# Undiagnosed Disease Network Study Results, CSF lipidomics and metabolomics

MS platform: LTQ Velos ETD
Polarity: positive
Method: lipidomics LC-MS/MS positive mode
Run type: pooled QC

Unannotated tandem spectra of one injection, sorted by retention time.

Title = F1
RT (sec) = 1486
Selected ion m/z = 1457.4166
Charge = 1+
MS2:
1) 341.1241	12
2) 342.0953	3
3) 355.1345	32
4) 356.1566	10
5) 415.1471	6
6) 429.1573	56
7) 430.1329	37
8) 445.1199	11
9) 446.2417	5
10) 503.1717	24
11) 504.1194	13
12) 519.3707	5
13) 575.1315	4
14) 577.2439	12
15) 578.1846	6
16) 651.1952	3
17) 948.3031	5
18) 964.4509	4
19) 978.3499	7
20) 1094.6262	3
21) 1095.8459	3
22) 1168.7280	4
23) 1186.2374	3
24) 1234.1268	4
25) 1369.0537	3
26) 1390.7465	5
27) 1392.2874	6
28) 1403.2833	4
29) 1405.1774	9
30) 1406.7394	36
31) 1407.5121	16
32) 1408.1975	100
33) 1408.8267	3
34) 1420.2313	5
35) 1421.9614	24
36) 1422.6687	13

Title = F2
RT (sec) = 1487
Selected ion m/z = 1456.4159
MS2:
1) 325.0021	3
2) 326.9747	3
3) 341.1027	9
4) 355.0642	51
5) 358.9496	2
6) 368.8851	2
7) 371.1465	4
8) 414.9117	2
9) 429.0013	45
10) 445.1536	10
11) 501.8551	2
12) 503.0905	35
13) 576.5315	2
14) 577.1497	3
15) 725.2170	2
16) 1051.3479	2
17) 1111.4047	2
18) 1126.3326	1
19) 1169.2513	3
20) 1185.2245	4
21) 1198.7782	2
22) 1273.3518	1
23) 1324.2089	1
24) 1367.9337	1
25) 1389.7815	3
26) 1390.4847	2
27) 1391.2623	2
28) 1404.6875	4
29) 1405.7444	17
30) 1406.9982	100
31) 1407.7549	2
32) 1419.4595	2
33) 1420.5214	4
34) 1421.3682	20
35) 1438.9564	1
36) 1451.0959	1

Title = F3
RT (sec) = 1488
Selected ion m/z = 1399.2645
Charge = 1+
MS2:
1) 951.2649	1
2) 952.9550	1
3) 981.0793	1
4) 1025.0669	1
5) 1026.2123	1
6) 1100.0276	2
7) 1100.9342	9
8) 1113.6049	2
9) 1114.3073	2
10) 1115.1565	4
11) 1173.2152	1
12) 1175.1299	9
13) 1188.3948	11
14) 1189.1650	22
15) 1202.0610	1
16) 1203.1807	3
17) 1222.0708	2
18) 1261.0608	2
19) 1262.6227	2
20) 1263.2881	10
21) 1275.4795	12
22) 1276.5547	47
23) 1277.1809	100
24) 1278.0062	3
25) 1292.0278	8
26) 1293.0942	34
27) 1293.7161	3
28) 1312.0808	3
29) 1351.0099	11
30) 1351.6174	2
31) 1365.3254	15
32) 1367.1437	3
33) 1369.6349	1
34) 1382.0061	2
35) 1383.2410	5
36) 1383.8827	1

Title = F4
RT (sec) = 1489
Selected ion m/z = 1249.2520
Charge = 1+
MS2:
1) 953.0818	1
2) 965.0225	1
3) 966.1588	2
4) 967.0112	2
5) 979.2687	2
6) 1039.2266	1
7) 1040.4164	3
8) 1041.0813	8
9) 1053.5193	1
10) 1054.9752	7
11) 1127.3265	1
12) 1128.9701	34
13) 1142.9791	10
14) 1161.9022	2
15) 1201.1046	22
16) 1215.8688	6
17) 1217.0259	100
18) 1232.9661	21

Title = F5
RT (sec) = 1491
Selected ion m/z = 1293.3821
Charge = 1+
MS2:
1) 266.9350	5
2) 268.0892	5
3) 281.0777	26
4) 282.0190	14
5) 299.0456	8
6) 325.0226	30
7) 325.9889	11
8) 327.0891	11
9) 341.0358	51
10) 342.0941	20
11) 343.0319	8
12) 355.0461	90
13) 356.0954	42
14) 357.1131	29
15) 359.1133	8
16) 371.0217	100
17) 372.0512	37
18) 373.1820	15
19) 415.0972	10
20) 429.0216	53
21) 430.0908	21
22) 431.1502	34
23) 444.2102	5
24) 445.1431	75
25) 446.2009	32
26) 447.1748	46
27) 503.1458	26
28) 504.1542	18
29) 505.2515	14
30) 519.0720	23
31) 520.2719	7
32) 521.0972	7
33) 1190.3098	6
34) 1205.9574	5
35) 1277.6021	8
36) 1278.2334	5

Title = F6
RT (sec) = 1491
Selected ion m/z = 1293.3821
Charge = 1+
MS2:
1) 267.0399	10
2) 268.0265	5
3) 281.1555	22
4) 282.0851	9
5) 299.1111	4
6) 324.9600	19
7) 325.9927	16
8) 340.9938	71
9) 341.9777	12
10) 355.0927	100
11) 356.1399	34
12) 359.0654	9
13) 360.0489	4
14) 371.1458	85
15) 372.0565	28
16) 416.1818	5
17) 429.0477	82
18) 430.1863	36
19) 445.2103	98
20) 446.1570	42
21) 503.1331	23
22) 504.0658	18
23) 519.1464	20
24) 520.2133	16
25) 593.4755	4
26) 651.2820	4
27) 815.6151	4
28) 963.9330	7
29) 1112.3843	4
30) 1115.1953	4
31) 1145.3955	4
32) 1188.2760	4
33) 1189.0864	9
34) 1204.9744	6
35) 1276.5674	10
36) 1277.3507	11

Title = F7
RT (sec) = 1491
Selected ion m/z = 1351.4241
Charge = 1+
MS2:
1) 281.0591	18
2) 324.9878	28
3) 326.9958	7
4) 341.0210	24
5) 355.0535	100
6) 356.0753	36
7) 357.1734	17
8) 361.1068	11
9) 370.8857	20
10) 372.1063	10
11) 373.1339	9
12) 417.2735	7
13) 429.0449	71
14) 430.1307	42
15) 431.1160	46
16) 445.1890	9
17) 503.1306	57
18) 504.1175	31
19) 505.1022	33
20) 724.4483	11
21) 1023.2872	10
22) 1102.1266	16
23) 1159.9771	9
24) 1173.9464	7
25) 1175.6749	10
26) 1236.1570	8
27) 1245.1089	13
28) 1259.7991	19
29) 1260.9934	90
30) 1264.2510	16
31) 1309.2168	12
32) 1317.2638	7
33) 1326.8599	9
34) 1333.6456	11
35) 1335.0237	14
36) 1336.1521	36

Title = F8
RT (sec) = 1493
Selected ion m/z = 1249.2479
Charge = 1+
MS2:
1) 878.1068	1
2) 965.0491	1
3) 966.2070	6
4) 1039.1310	2
5) 1040.0645	8
6) 1053.2238	2
7) 1054.1107	10
8) 1072.8605	2
9) 1087.1342	1
10) 1127.1063	7
11) 1128.1224	36
12) 1141.3245	4
13) 1142.1578	12
14) 1161.0972	3
15) 1200.1904	8
16) 1214.9332	7
17) 1216.1145	100
18) 1217.0641	1
19) 1232.0052	28
20) 1232.7108	1

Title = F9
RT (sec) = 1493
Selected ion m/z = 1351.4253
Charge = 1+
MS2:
1) 281.1707	40
2) 281.8049	20
3) 326.8571	10
4) 340.9476	35
5) 344.7287	10
6) 355.0756	39
7) 356.1669	21
8) 369.0960	8
9) 370.0530	11
10) 429.1461	63
11) 430.1842	63
12) 503.0398	65
13) 504.0089	47
14) 578.1260	11
15) 1022.4433	16
16) 1084.9266	11
17) 1178.4753	9
18) 1186.7253	14
19) 1189.0586	7
20) 1207.1519	11
21) 1219.5521	14
22) 1234.8132	10
23) 1243.7054	15
24) 1247.2101	29
25) 1258.7861	24
26) 1260.1316	100
27) 1261.3030	13
28) 1263.0922	70
29) 1288.6251	11
30) 1293.8879	20
31) 1294.9276	16
32) 1295.6667	24
33) 1304.5013	13
34) 1315.6373	14
35) 1333.7753	14
36) 1334.8617	71

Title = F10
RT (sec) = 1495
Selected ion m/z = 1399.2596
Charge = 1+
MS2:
1) 668.9933	1
2) 951.9558	2
3) 965.1327	1
4) 965.9595	2
5) 1012.0251	2
6) 1025.4141	1
7) 1026.0364	2
8) 1099.0255	3
9) 1099.8945	8
10) 1114.1759	5
11) 1173.1147	2
12) 1174.0760	7
13) 1176.9198	1
14) 1187.2623	9
15) 1188.0621	31
16) 1189.3076	1
17) 1202.1031	3
18) 1261.2773	4
19) 1262.2332	7
20) 1275.1013	28
21) 1276.0684	100
22) 1276.7308	8
23) 1291.5948	14
24) 1292.2913	24
25) 1293.5848	1
26) 1310.8950	8
27) 1312.1298	1
28) 1314.6224	1
29) 1338.5730	1
30) 1350.0740	18
31) 1363.7206	7
32) 1364.3767	12
33) 1366.2626	4
34) 1380.7469	1
35) 1381.7418	4

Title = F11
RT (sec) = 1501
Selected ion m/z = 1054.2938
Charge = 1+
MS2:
1) 93.8900	6
2) 111.1220	6
3) 147.0653	24
4) 149.0448	46
5) 163.1534	5
6) 198.9596	5
7) 207.0314	22
8) 221.0844	94
9) 224.0833	6
10) 225.0425	41
11) 239.0949	9
12) 266.9991	25
13) 281.0509	100
14) 285.0097	24
15) 299.0617	41
16) 302.7204	6
17) 326.9662	15
18) 340.0902	5
19) 341.0180	67
20) 344.9730	14
21) 355.0698	84
22) 359.0278	35
23) 400.9861	19
24) 415.0376	25
25) 420.3406	6
26) 420.3788	5
27) 618.4297	8
28) 688.6478	9
29) 717.3623	6
30) 1008.3033	8

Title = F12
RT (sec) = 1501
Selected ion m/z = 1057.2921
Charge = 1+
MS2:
1) 265.0708	6
2) 267.0116	16
3) 268.0344	7
4) 268.9824	10
5) 281.0308	38
6) 282.0231	27
7) 283.0126	21
8) 284.0033	6
9) 285.0239	6
10) 296.1417	5
11) 299.0405	7
12) 299.9390	6
13) 301.0891	5
14) 325.0521	5
15) 327.0201	5
16) 341.0295	17
17) 342.0677	11
18) 342.9763	6
19) 344.0175	6
20) 355.0378	100
21) 356.0630	67
22) 357.0618	71
23) 358.0914	18
24) 416.0972	5
25) 417.0952	5
26) 429.0354	37
27) 430.0480	39
28) 431.1288	35
29) 432.0327	17
30) 503.1006	23
31) 504.1060	33
32) 505.0750	26
33) 506.1304	18
34) 579.1242	7
35) 580.2140	5
36) 1040.1155	31

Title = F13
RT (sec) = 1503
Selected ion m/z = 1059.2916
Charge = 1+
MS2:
1) 250.9674	2
2) 267.1023	6
3) 267.9823	3
4) 269.0042	4
5) 269.9956	2
6) 281.0318	10
7) 282.0165	9
8) 283.0499	13
9) 284.0511	5
10) 285.0813	3
11) 299.0069	3
12) 327.0063	2
13) 341.0446	4
14) 342.0274	4
15) 342.9950	5
16) 355.0650	21
17) 356.0621	23
18) 357.0529	30
19) 358.0473	19
20) 359.0522	8
21) 360.1285	3
22) 429.0393	8
23) 430.0302	8
24) 431.1106	17
25) 432.0738	12
26) 433.0946	6
27) 434.1508	2
28) 503.1874	4
29) 504.1428	7
30) 505.0783	11
31) 506.1840	13
32) 507.0825	7
33) 508.2100	4
34) 580.2198	3
35) 1042.1259	16
36) 1059.2926	100

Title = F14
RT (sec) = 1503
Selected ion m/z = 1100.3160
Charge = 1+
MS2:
1) 340.9984	19
2) 355.0844	56
3) 371.0188	41
4) 503.2031	19
5) 744.1179	28
6) 937.9033	7
7) 1011.9850	30
8) 1012.8757	43
9) 1037.6897	13
10) 1040.3093	51
11) 1052.6237	15
12) 1065.8723	48
13) 1069.1255	53
14) 1069.7665	30
15) 1071.5830	100
16) 1076.9347	57
17) 1078.1071	14
18) 1079.5647	39
19) 1080.7798	92
20) 1082.7317	48
21) 1088.8641	45
22) 1091.9152	21

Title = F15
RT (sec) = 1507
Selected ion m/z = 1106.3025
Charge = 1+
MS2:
1) 358.2128	4
2) 579.1049	20
3) 794.8571	4
4) 1048.7039	5
5) 1049.7312	14
6) 1052.4275	4
7) 1054.6010	41
8) 1055.8696	9
9) 1057.6317	6
10) 1061.8441	17
11) 1062.7316	7
12) 1063.6841	32
13) 1064.4846	33
14) 1067.4779	5
15) 1073.6437	4
16) 1074.9084	100
17) 1075.8721	50
18) 1078.5228	5
19) 1079.8933	8
20) 1085.3328	17
21) 1089.6477	15
22) 1091.4794	11
23) 1098.4808	8
24) 1099.4792	23
25) 1101.0762	3
26) 1103.5916	5

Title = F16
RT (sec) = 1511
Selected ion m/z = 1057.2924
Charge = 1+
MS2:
1) 221.0793	7
2) 251.1299	6
3) 267.1453	9
4) 269.0789	8
5) 281.1225	54
6) 282.2228	24
7) 283.0067	12
8) 299.1094	11
9) 301.0442	10
10) 325.2202	6
11) 325.9196	6
12) 341.1364	21
13) 341.9449	7
14) 343.0432	13
15) 344.0722	9
16) 355.0466	100
17) 356.1456	92
18) 357.0831	81
19) 358.1928	9
20) 358.9467	6
21) 369.1840	6
22) 370.2656	6
23) 372.2607	7
24) 415.0620	6
25) 418.1290	10
26) 429.0751	35
27) 430.1710	20
28) 431.1530	36
29) 432.1513	19
30) 503.0539	12
31) 504.1009	35
32) 505.1956	54
33) 506.3125	17
34) 578.1604	6
35) 1040.1758	50
36) 1042.7102	7

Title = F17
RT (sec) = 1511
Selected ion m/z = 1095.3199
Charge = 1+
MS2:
1) 1009.2046	96
2) 1043.1719	62
3) 1054.6913	100
4) 1055.7180	23
5) 1066.5551	33
6) 1067.6398	71
7) 1068.5258	69
8) 1069.4839	74
9) 1074.8926	21
10) 1079.0524	26
11) 1080.1394	39
12) 1084.4703	92
13) 1085.4674	75
14) 1088.5535	50

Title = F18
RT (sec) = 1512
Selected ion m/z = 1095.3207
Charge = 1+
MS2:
1) 260.1529	7
2) 473.1365	7
3) 476.5140	13
4) 926.4371	18
5) 952.5358	27
6) 1038.2184	8
7) 1038.8320	35
8) 1043.4952	34
9) 1053.7119	10
10) 1055.7915	10
11) 1057.7081	22
12) 1058.5171	16
13) 1059.8937	39
14) 1064.6339	18
15) 1066.8962	15
16) 1068.2018	14
17) 1070.7017	18
18) 1071.7295	6
19) 1074.8669	56
20) 1076.1022	25
21) 1077.6516	100
22) 1078.5573	31
23) 1080.7714	43
24) 1082.3309	15
25) 1083.8695	28
26) 1084.6414	23
27) 1087.2405	15
28) 1089.4115	21
29) 1090.3660	29
30) 1091.6998	24

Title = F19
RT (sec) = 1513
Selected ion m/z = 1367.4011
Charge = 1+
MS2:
1) 282.1233	12
2) 295.2809	6
3) 325.1013	46
4) 326.0676	9
5) 327.0403	29
6) 341.0731	19
7) 342.1103	14
8) 343.1448	6
9) 355.0641	100
10) 356.0543	37
11) 357.2145	15
12) 359.0255	13
13) 371.0866	73
14) 372.2026	33
15) 373.1967	11
16) 415.1458	7
17) 429.0121	59
18) 430.2405	56
19) 431.0727	23
20) 445.0873	63
21) 446.2152	43
22) 447.2072	45
23) 503.1245	23
24) 504.2481	8
25) 505.2061	8
26) 519.1492	15
27) 520.2421	21
28) 521.1569	24
29) 668.2448	6
30) 1039.3827	8
31) 1185.4463	10
32) 1206.1453	6
33) 1282.4261	6
34) 1348.8870	6
35) 1350.1927	9
36) 1352.0654	6

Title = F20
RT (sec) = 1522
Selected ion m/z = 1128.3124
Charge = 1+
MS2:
1) 147.0658	27
2) 149.0449	53
3) 180.9187	6
4) 207.0318	29
5) 208.0358	6
6) 221.0840	100
7) 222.0846	17
8) 225.0426	50
9) 226.0430	7
10) 239.0954	25
11) 266.9991	34
12) 281.0511	94
13) 282.0529	29
14) 285.0093	29
15) 286.0070	7
16) 299.0613	49
17) 300.0620	12
18) 324.9854	7
19) 326.9644	11
20) 341.0172	87
21) 342.0179	36
22) 344.9756	15
23) 347.3047	6
24) 355.0700	84
25) 356.0710	39
26) 359.0286	42
27) 360.0293	12
28) 400.9854	21
29) 401.9846	11
30) 415.0345	23
31) 416.0358	11
32) 429.0869	16
33) 430.0846	8
34) 692.3627	6
35) 849.3827	6
36) 901.3036	7

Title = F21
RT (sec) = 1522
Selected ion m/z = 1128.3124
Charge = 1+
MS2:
1) 112.1039	4
2) 138.1320	3
3) 143.1676	3
4) 147.0656	31
5) 149.0448	51
6) 157.1802	3
7) 182.1283	3
8) 194.1186	4
9) 207.0326	27
10) 209.0134	4
11) 221.0843	100
12) 225.0432	45
13) 234.1787	3
14) 239.0945	23
15) 258.0368	3
16) 266.9994	24
17) 274.7648	3
18) 281.0510	98
19) 285.0093	27
20) 289.9783	4
21) 299.0617	43
22) 326.9670	13
23) 341.0176	89
24) 344.9755	9
25) 355.0699	87
26) 359.0286	42
27) 368.7752	3
28) 395.2754	3
29) 400.9846	26
30) 415.0373	26
31) 421.4380	3
32) 429.0890	19
33) 475.0011	7
34) 601.7005	3
35) 1068.6819	4
36) 1073.5912	4

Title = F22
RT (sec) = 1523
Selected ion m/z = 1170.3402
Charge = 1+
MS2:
1) 503.5013	17
2) 519.2438	7
3) 520.2220	23
4) 1039.7147	34
5) 1055.5753	10
6) 1098.5238	9
7) 1109.7844	6
8) 1110.9136	12
9) 1113.9047	39
10) 1115.6155	18
11) 1118.6218	29
12) 1120.6226	83
13) 1124.7809	9
14) 1127.6083	48
15) 1128.7803	52
16) 1129.5710	6
17) 1131.8087	28
18) 1137.0006	15
19) 1137.8507	9
20) 1139.7783	23
21) 1140.7224	36
22) 1142.7815	28
23) 1144.7509	29
24) 1146.4504	13
25) 1147.6781	22
26) 1148.6272	30
27) 1152.9093	100
28) 1153.8585	33
29) 1155.6154	35
30) 1157.6653	45
31) 1163.7749	8

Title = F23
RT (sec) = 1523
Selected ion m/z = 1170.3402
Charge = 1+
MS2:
1) 673.7894	7
2) 710.0137	7
3) 726.8781	13
4) 937.4457	24
5) 1015.6546	16
6) 1016.6605	7
7) 1034.0873	9
8) 1058.6798	16
9) 1079.8081	11
10) 1085.4514	12
11) 1110.1089	26
12) 1113.5994	70
13) 1114.6892	74
14) 1115.7610	37
15) 1117.7534	5
16) 1120.5333	9
17) 1121.5223	5
18) 1125.7646	19
19) 1128.5670	21
20) 1129.1882	11
21) 1130.5127	70
22) 1131.6982	8
23) 1133.7637	7
24) 1141.9999	11
25) 1142.7723	7
26) 1149.7123	16
27) 1150.4602	23
28) 1151.6886	30
29) 1152.9406	100
30) 1153.8602	8
31) 1158.4385	4
32) 1160.6116	4
33) 1162.4473	10
34) 1164.6727	52

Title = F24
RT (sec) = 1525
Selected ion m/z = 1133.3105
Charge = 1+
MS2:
1) 250.9480	1
2) 267.0940	2
3) 268.0395	1
4) 269.0177	2
5) 270.0118	1
6) 281.0338	4
7) 282.1010	3
8) 283.0718	5
9) 283.9893	1
10) 285.0343	1
11) 327.0110	1
12) 341.1170	4
13) 342.0273	4
14) 342.9956	6
15) 344.0099	2
16) 344.9442	1
17) 355.0516	12
18) 356.0694	11
19) 357.0682	14
20) 358.0757	6
21) 359.0250	3
22) 429.0339	10
23) 430.0906	10
24) 431.0589	16
25) 432.0721	10
26) 433.0793	6
27) 434.0873	2
28) 503.1879	1
29) 504.1295	3
30) 505.1608	4
31) 506.1057	4
32) 507.1137	2
33) 580.1274	1
34) 1099.7827	1
35) 1116.0811	9
36) 1133.2992	100

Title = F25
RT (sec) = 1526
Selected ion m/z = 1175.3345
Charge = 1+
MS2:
1) 267.2391	76
2) 268.9855	78
3) 282.1617	14
4) 354.9526	21
5) 355.9384	71
6) 429.1871	21
7) 503.9964	55
8) 530.1120	29
9) 536.8497	21
10) 719.5556	98
11) 773.0948	27
12) 878.8417	48
13) 922.5693	40
14) 953.3036	42
15) 1087.1848	22
16) 1088.1637	66
17) 1127.8668	73
18) 1132.6843	39
19) 1134.7634	33
20) 1136.8914	88
21) 1138.7986	25
22) 1141.7443	25
23) 1142.5277	26
24) 1146.5214	37
25) 1157.0850	100
26) 1160.7988	33
27) 1161.5386	37
28) 1170.4744	32

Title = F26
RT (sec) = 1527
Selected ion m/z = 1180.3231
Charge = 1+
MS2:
1) 283.0901	83
2) 355.1347	13
3) 959.1290	26
4) 979.4214	20
5) 1123.5083	41
6) 1128.8418	17
7) 1131.4084	31
8) 1132.2935	69
9) 1134.7201	33
10) 1137.0432	100
11) 1141.4911	45
12) 1143.7107	26
13) 1146.3180	9
14) 1148.4235	86
15) 1151.7228	50
16) 1160.5933	27
17) 1162.8186	56
18) 1163.7404	10
19) 1164.5642	34
20) 1167.4012	9
21) 1178.6405	50

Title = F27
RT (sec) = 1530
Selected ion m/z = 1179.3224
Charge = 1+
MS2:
1) 254.1705	20
2) 340.9395	41
3) 377.2010	22
4) 433.2578	24
5) 691.6312	8
6) 778.6166	19
7) 845.8475	15
8) 925.8962	21
9) 928.7820	34
10) 1032.1217	7
11) 1064.6721	15
12) 1121.0544	43
13) 1122.5126	5
14) 1127.6276	18
15) 1128.6876	30
16) 1131.5615	25
17) 1132.6250	23
18) 1133.7914	53
19) 1134.8416	19
20) 1136.7523	36
21) 1140.1172	20
22) 1142.7076	14
23) 1143.6803	44
24) 1145.7595	22
25) 1146.9513	9
26) 1156.6367	40
27) 1157.5660	32
28) 1160.5994	39
29) 1162.7782	100
30) 1171.7174	99
31) 1174.5459	43

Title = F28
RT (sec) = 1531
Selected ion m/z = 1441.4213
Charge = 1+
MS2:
1) 325.0671	13
2) 327.0275	16
3) 339.1613	6
4) 341.0372	34
5) 342.1078	19
6) 343.1098	15
7) 355.0556	87
8) 356.1407	28
9) 357.0284	18
10) 371.1549	62
11) 372.1091	22
12) 373.1496	12
13) 415.0792	9
14) 429.1109	100
15) 430.1773	37
16) 431.1619	18
17) 445.1799	53
18) 446.2700	25
19) 447.1590	19
20) 503.0728	34
21) 504.0627	13
22) 505.2773	6
23) 519.2183	11
24) 520.1497	12
25) 520.9211	5
26) 521.5690	5
27) 577.2261	4
28) 594.2734	5
29) 889.4895	5
30) 890.4380	5
31) 1265.9635	12
32) 1354.0398	31
33) 1355.2449	5
34) 1407.0458	6
35) 1424.5396	7
36) 1441.4354	11

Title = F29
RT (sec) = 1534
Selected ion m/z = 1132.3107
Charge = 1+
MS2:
1) 252.0423	6
2) 267.0222	12
3) 269.0027	26
4) 281.0840	28
5) 282.0146	9
6) 283.0728	13
7) 284.1614	7
8) 286.0500	8
9) 327.1437	8
10) 341.0562	35
11) 342.9702	23
12) 344.1115	15
13) 355.0439	97
14) 356.1061	45
15) 357.1433	64
16) 358.1488	25
17) 359.1891	12
18) 369.2987	6
19) 417.0153	8
20) 429.0896	60
21) 430.0619	89
22) 431.0948	100
23) 432.3107	31
24) 433.2780	11
25) 503.1888	18
26) 504.0526	10
27) 505.2321	19
28) 506.2186	22
29) 507.2454	8
30) 579.0027	7
31) 653.1961	7
32) 1043.9739	8
33) 1071.7791	8
34) 1101.4504	7
35) 1114.6547	17
36) 1115.3291	67

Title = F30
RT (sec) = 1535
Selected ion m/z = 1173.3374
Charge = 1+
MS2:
1) 281.0115	11
2) 817.0673	46
3) 951.2265	20
4) 1005.3409	17
5) 1011.0906	17
6) 1084.1110	96
7) 1085.2517	86
8) 1116.7526	30
9) 1118.5294	58
10) 1125.4615	22
11) 1126.7639	48
12) 1129.3563	58
13) 1133.5204	27
14) 1134.6984	38
15) 1141.5201	81
16) 1144.7430	11
17) 1148.0188	27
18) 1148.6700	89
19) 1150.5330	100
20) 1154.7638	74
21) 1155.9520	28
22) 1157.7709	47
23) 1159.7576	42
24) 1163.7567	42
25) 1167.4761	42
26) 1168.5214	19
27) 1169.6956	40

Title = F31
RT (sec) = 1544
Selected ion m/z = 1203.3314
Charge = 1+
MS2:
1) 147.0654	30
2) 149.0446	75
3) 206.0787	6
4) 207.0318	27
5) 221.0840	100
6) 222.0849	18
7) 223.0797	10
8) 225.0429	51
9) 239.0952	25
10) 266.9994	25
11) 281.0506	94
12) 282.0503	28
13) 283.0479	18
14) 285.0094	23
15) 286.0094	10
16) 287.0042	8
17) 299.0608	50
18) 300.0623	11
19) 341.0176	71
20) 342.0168	21
21) 343.0150	14
22) 344.9754	9
23) 355.0691	59
24) 356.0705	20
25) 357.0659	22
26) 359.0280	39
27) 360.0291	14
28) 378.3334	6
29) 400.9811	15
30) 401.9851	11
31) 415.0353	20
32) 565.4672	7
33) 655.5399	6
34) 765.1771	6
35) 816.2079	7
36) 969.5792	6

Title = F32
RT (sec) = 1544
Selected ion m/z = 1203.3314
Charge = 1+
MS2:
1) 147.0654	28
2) 149.0446	72
3) 207.0326	28
4) 212.9913	7
5) 219.2131	7
6) 221.0838	92
7) 222.0851	12
8) 225.0428	58
9) 239.0957	24
10) 266.9993	25
11) 281.0505	100
12) 282.0508	31
13) 285.0108	32
14) 299.0616	33
15) 300.0659	10
16) 341.0169	85
17) 342.0184	16
18) 344.9796	12
19) 355.0683	55
20) 356.0699	19
21) 359.0282	42
22) 360.0314	10
23) 400.9880	11
24) 401.9818	11
25) 415.0356	22
26) 416.0376	8
27) 429.0935	8
28) 465.0165	8
29) 593.5295	7
30) 733.5662	7
31) 753.3286	8
32) 873.8845	8
33) 1030.2632	8
34) 1030.5585	8
35) 1047.6541	9
36) 1194.3302	8

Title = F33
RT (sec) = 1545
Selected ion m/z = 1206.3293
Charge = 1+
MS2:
1) 147.0656	37
2) 149.0447	74
3) 150.0428	11
4) 207.0323	36
5) 221.0840	100
6) 222.0849	31
7) 223.0805	26
8) 225.0428	66
9) 226.0432	14
10) 227.0401	12
11) 239.0947	24
12) 240.0953	10
13) 266.9985	26
14) 268.9952	13
15) 281.0509	80
16) 282.0515	37
17) 283.0485	36
18) 285.0085	25
19) 299.0617	27
20) 300.0615	15
21) 301.0594	12
22) 326.9661	15
23) 341.0180	61
24) 342.0178	38
25) 343.0164	40
26) 344.0135	11
27) 355.0702	43
28) 356.0710	30
29) 357.0684	31
30) 359.0297	25
31) 360.0275	20
32) 361.0258	24
33) 362.0302	10
34) 402.9811	12
35) 415.0378	15
36) 417.0360	13

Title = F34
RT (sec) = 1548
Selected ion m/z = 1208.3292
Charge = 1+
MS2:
1) 267.0003	11
2) 281.0070	36
3) 282.1272	27
4) 283.0165	36
5) 283.9742	19
6) 284.8655	9
7) 325.9814	8
8) 326.9063	16
9) 341.0714	25
10) 342.0716	18
11) 342.9426	33
12) 344.0670	18
13) 345.0489	9
14) 355.0632	38
15) 356.0416	44
16) 357.0218	63
17) 358.0023	28
18) 359.0297	22
19) 359.9272	7
20) 360.8937	9
21) 417.0237	8
22) 429.0662	42
23) 430.0685	48
24) 431.0536	100
25) 432.0454	64
26) 433.0505	45
27) 434.0358	17
28) 503.0749	13
29) 504.1581	28
30) 505.1410	33
31) 506.1506	43
32) 507.1371	34
33) 508.1047	16
34) 1174.8483	7
35) 1190.5708	17
36) 1191.2920	46

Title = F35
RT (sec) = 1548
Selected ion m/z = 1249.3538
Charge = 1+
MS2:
1) 264.8925	29
2) 281.0142	45
3) 282.0803	9
4) 344.0141	25
5) 346.1661	23
6) 416.4361	21
7) 429.1425	19
8) 504.2380	11
9) 901.0495	37
10) 1161.0331	47
11) 1189.2104	10
12) 1189.9780	21
13) 1190.8680	12
14) 1192.6794	35
15) 1202.4839	17
16) 1203.5885	10
17) 1207.2878	47
18) 1208.3167	22
19) 1210.1536	100
20) 1212.8842	37
21) 1215.5525	19
22) 1227.0645	33
23) 1230.8905	22
24) 1234.7532	14
25) 1236.8270	42
26) 1238.6807	53

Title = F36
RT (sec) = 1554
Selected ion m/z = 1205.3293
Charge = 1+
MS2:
1) 249.0264	6
2) 267.0777	12
3) 269.0579	7
4) 270.0338	6
5) 281.0721	51
6) 281.9787	26
7) 284.0416	6
8) 299.1354	11
9) 300.1259	8
10) 324.9895	5
11) 326.0076	7
12) 327.1681	8
13) 329.0271	8
14) 341.1560	36
15) 342.0786	41
16) 343.0395	24
17) 346.9716	8
18) 355.1157	96
19) 356.0871	34
20) 357.1003	39
21) 358.0757	16
22) 358.9855	8
23) 360.1190	8
24) 415.0125	19
25) 417.0740	7
26) 429.1689	100
27) 430.2012	74
28) 431.1660	71
29) 432.1370	25
30) 503.2358	50
31) 504.1573	54
32) 505.1863	39
33) 506.1503	25
34) 1146.6366	5
35) 1187.4159	16
36) 1188.3326	39

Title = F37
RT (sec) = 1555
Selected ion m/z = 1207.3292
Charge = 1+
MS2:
1) 269.0338	16
2) 270.0139	10
3) 281.0392	49
4) 282.2477	13
5) 282.9956	23
6) 284.8377	9
7) 300.9893	8
8) 325.0404	19
9) 327.0747	11
10) 341.0807	27
11) 342.1060	16
12) 342.9807	45
13) 344.0520	12
14) 344.8782	11
15) 355.1337	43
16) 356.0851	46
17) 357.0273	51
18) 358.0086	24
19) 360.0850	15
20) 360.8808	12
21) 371.1139	8
22) 417.0322	12
23) 429.0147	78
24) 430.0123	87
25) 431.0492	100
26) 432.1597	36
27) 433.0579	15
28) 434.1639	9
29) 503.0351	16
30) 504.0637	31
31) 505.2565	38
32) 506.2051	35
33) 508.1633	12
34) 578.0864	9
35) 1189.0782	12
36) 1190.1847	61

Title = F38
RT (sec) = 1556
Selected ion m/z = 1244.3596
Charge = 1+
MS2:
1) 756.4914	4
2) 1183.6984	12
3) 1187.3168	3
4) 1189.7930	4
5) 1190.6023	9
6) 1194.2661	15
7) 1197.0140	25
8) 1202.4620	10
9) 1203.5892	21
10) 1208.8916	12
11) 1209.5825	7
12) 1213.1288	17
13) 1221.6056	12
14) 1222.4393	10
15) 1227.2247	40
16) 1228.1317	100
17) 1229.2954	13
18) 1234.2717	16
19) 1237.4626	7
20) 1242.4740	10

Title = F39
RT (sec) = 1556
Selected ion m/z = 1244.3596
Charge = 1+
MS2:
1) 1185.5032	20
2) 1186.6072	39
3) 1187.4933	58
4) 1189.3381	14
5) 1191.2048	34
6) 1196.4958	18
7) 1197.5458	24
8) 1198.6917	48
9) 1202.2240	5
10) 1208.5587	41
11) 1209.3811	30
12) 1211.2368	13
13) 1213.9324	100
14) 1216.5614	29
15) 1217.6584	30
16) 1220.5996	14
17) 1221.6610	33
18) 1222.5039	48
19) 1225.7183	98
20) 1226.8671	63
21) 1227.4954	19
22) 1229.4927	17
23) 1235.6221	18
24) 1236.2246	21
25) 1239.3486	16

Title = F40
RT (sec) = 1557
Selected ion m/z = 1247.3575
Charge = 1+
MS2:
1) 324.8697	18
2) 626.2996	47
3) 907.9961	17
4) 952.2592	24
5) 1085.1948	51
6) 1100.2106	29
7) 1145.9998	36
8) 1187.4725	20
9) 1201.0101	21
10) 1202.5302	27
11) 1203.4401	62
12) 1206.9020	8
13) 1213.5796	100
14) 1216.5699	22
15) 1218.5043	39
16) 1223.5970	10
17) 1224.5358	65
18) 1229.0022	41
19) 1229.6721	65
20) 1232.6180	25
21) 1234.5166	29
22) 1237.4562	63
23) 1238.6700	48
